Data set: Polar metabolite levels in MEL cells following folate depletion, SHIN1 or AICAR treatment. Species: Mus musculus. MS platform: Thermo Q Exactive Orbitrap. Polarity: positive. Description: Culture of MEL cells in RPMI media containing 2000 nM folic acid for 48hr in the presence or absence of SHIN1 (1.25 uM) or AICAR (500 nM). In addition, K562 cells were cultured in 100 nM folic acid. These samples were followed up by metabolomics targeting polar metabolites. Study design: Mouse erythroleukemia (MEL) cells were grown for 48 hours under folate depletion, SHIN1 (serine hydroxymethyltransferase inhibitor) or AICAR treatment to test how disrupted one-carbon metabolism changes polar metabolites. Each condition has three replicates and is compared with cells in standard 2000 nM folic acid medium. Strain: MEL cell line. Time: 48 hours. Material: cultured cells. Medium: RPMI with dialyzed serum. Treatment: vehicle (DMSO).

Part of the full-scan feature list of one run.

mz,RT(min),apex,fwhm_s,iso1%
318.082,5.16,2.2e6,30,-
132.102,5.25,3.4e6,6,-
130.159,5.25,3.2e6,22,9
183.077,5.25,2.4e6,19,-
139.119,5.28,4.6e6,7,-
247.093,5.33,9.2e6,22,11
83.060,5.35,2.9e6,7,-
112.059,5.37,1.2e7,7,5
173.092,5.40,2.9e8,17,8
155.082,5.40,6.9e6,17,8
92.110,5.42,2.6e6,7,-
111.055,5.45,2.0e8,17,-
129.066,5.45,1.6e8,17,5
86.097,5.45,5.8e6,12,-
132.102,5.49,2.4e7,10,-
139.119,5.57,3.8e7,22,-
120.066,5.57,4.8e6,10,-
206.054,5.59,2.6e6,14,8
159.077,5.61,9.0e6,14,6
308.098,5.61,5.7e6,25,-
184.072,5.61,3.0e6,14,7
230.114,5.64,2.7e6,17,-
162.076,5.73,1.7e7,7,-
192.087,5.73,5.6e6,17,8
233.113,5.73,2.2e6,26,-
113.071,5.76,6.1e6,7,-
173.056,5.81,5.7e6,9,-
162.076,5.90,2.5e7,12,7
113.071,5.90,9.9e6,6,5
86.097,5.93,1.1e7,10,-
130.050,5.93,3.1e6,29,-
195.038,5.95,2.3e6,17,-
304.151,5.96,3.6e6,19,15
311.168,5.98,2.1e6,19,6
231.098,6.00,1.1e7,27,10
132.102,6.02,4.3e7,19,6
139.119,6.02,4.0e7,17,0
86.097,6.02,1.3e7,12,-
92.110,6.02,6.6e6,19,-
118.086,6.10,6.2e6,40,6
